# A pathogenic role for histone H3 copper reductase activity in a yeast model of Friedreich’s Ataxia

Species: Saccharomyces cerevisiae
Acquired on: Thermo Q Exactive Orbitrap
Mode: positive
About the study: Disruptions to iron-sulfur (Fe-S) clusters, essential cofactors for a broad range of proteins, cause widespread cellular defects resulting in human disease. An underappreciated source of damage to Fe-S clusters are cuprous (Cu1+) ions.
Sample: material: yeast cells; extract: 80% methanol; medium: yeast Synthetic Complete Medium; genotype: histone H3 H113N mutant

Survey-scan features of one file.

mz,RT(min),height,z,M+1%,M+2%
154.1088,16.65,1.6e4,-,-,-
141.1135,16.65,1.2e4,-,-,-
155.1179,16.65,1.0e4,-,-,-
160.0605,16.65,9.4e3,-,-,-
156.0769,16.70,1.2e6,1,7,-
283.1224,16.70,2.1e4,-,-,-
163.0536,16.70,1.5e4,-,-,-
536.6700,16.70,1.4e4,-,-,-
662.6803,16.70,1.3e4,-,-,-
176.1160,16.76,1.7e4,-,-,-
644.7079,16.76,1.0e4,-,-,-
145.1337,16.76,1.0e4,-,-,-
116.0710,16.82,6.4e5,-,-,-
123.0556,16.82,6.1e5,-,-,-
606.7531,16.82,1.6e4,-,-,-
438.7500,16.82,1.5e4,-,-,-
81.0454,16.82,1.3e4,-,-,-
282.8395,16.87,4.0e4,-,-,-
344.8399,16.87,2.1e4,-,-,-
356.8039,16.87,1.9e4,-,-,-
444.7962,16.87,1.6e4,-,-,-
148.0798,16.87,1.6e4,-,-,-
238.8912,16.87,1.5e4,-,-,-
174.0876,16.87,1.2e4,-,-,-
382.7960,16.87,1.1e4,-,-,-
156.1384,16.87,9.3e3,-,-,-
212.1258,16.94,5.7e4,-,-,-
110.0717,16.94,4.8e4,-,-,-
157.1700,16.94,2.2e4,-,-,-
145.0511,16.94,1.7e4,-,-,-
316.8152,16.94,1.4e4,-,-,-
244.8836,16.94,1.0e4,-,-,-
325.1433,16.94,9.5e3,-,-,-
276.1958,16.99,6.1e4,-,-,-
212.1759,16.99,5.1e4,-,-,-
274.8586,16.99,2.7e4,-,-,-
200.8941,17.05,6.9e4,-,-,-
218.8916,17.05,4.9e4,-,-,-
196.8782,17.05,3.9e4,-,-,-
212.0815,17.05,3.6e4,-,-,-
194.0328,17.05,1.7e4,-,-,-
220.8899,17.05,1.7e4,-,-,-
113.0601,17.05,1.5e4,-,-,-
279.0929,17.05,1.4e4,-,-,-
371.9893,17.05,1.2e4,-,-,-
234.8339,17.05,1.1e4,-,-,-
405.9846,17.05,1.1e4,-,-,-
156.0553,17.05,1.0e4,-,-,-
152.0820,17.05,9.5e3,-,-,-
175.1191,17.11,1.2e6,-,-,-
212.1333,17.11,4.2e4,-,-,-
158.0925,17.11,1.9e4,-,-,-
103.1235,17.11,1.2e4,-,-,-
415.2110,17.11,1.2e4,-,-,-
197.0924,17.11,1.1e4,-,-,-
202.8919,17.11,1.1e4,-,-,-
212.1271,17.16,8.7e4,-,-,-
146.9804,17.16,2.6e4,-,-,-
266.8657,17.16,1.6e4,-,-,-
76.0764,17.16,1.1e4,-,-,-
210.1127,17.16,9.9e3,-,-,-
234.8699,17.22,1.9e4,-,-,-
171.1002,17.22,9.5e3,-,-,-
176.1224,17.28,7.8e4,-,-,-
212.0535,17.28,3.4e4,-,-,-
272.0329,17.28,3.1e4,-,-,-
175.1442,17.28,1.2e4,-,-,-
300.8412,17.28,1.1e4,-,-,-
191.1028,17.28,1.1e4,-,-,-
139.9781,17.28,1.0e4,-,-,-
324.8562,17.28,9.7e3,-,-,-
212.0587,17.34,7.4e4,-,-,-
158.9221,17.34,3.3e4,-,-,-
212.1391,17.34,3.1e4,-,-,-
211.9573,17.34,1.1e4,-,-,-
212.0123,17.40,8.6e4,-,-,-
212.0783,17.40,2.7e4,-,-,-
156.9455,17.40,2.0e4,-,-,-
258.8844,17.40,1.8e4,-,-,-
228.0068,17.40,1.3e4,-,-,-
156.0658,17.40,1.0e4,-,-,-
228.1960,17.40,9.6e3,-,-,-
92.0712,17.45,2.1e4,-,-,-
100.1126,17.45,1.4e4,-,-,-
154.0612,17.45,1.1e4,-,-,-
136.9463,17.51,3.4e4,-,-,-
212.1210,17.51,1.7e4,-,-,-
209.1037,17.51,1.1e4,-,-,-
308.0910,17.57,4.0e5,-,-,-
144.9276,17.57,1.6e5,-,-,-
209.0691,17.57,5.9e4,-,-,-
178.9031,17.57,2.0e4,-,-,-
368.0289,17.57,1.6e4,-,-,-
277.1992,17.57,1.2e4,-,-,-
212.1263,17.62,7.9e4,-,-,-
180.9042,17.62,2.3e4,-,-,-
146.9257,17.62,1.2e4,-,-,-
217.9465,17.62,1.0e4,-,-,-
184.0970,17.62,9.4e3,-,-,-
184.9203,17.69,2.8e4,-,-,-
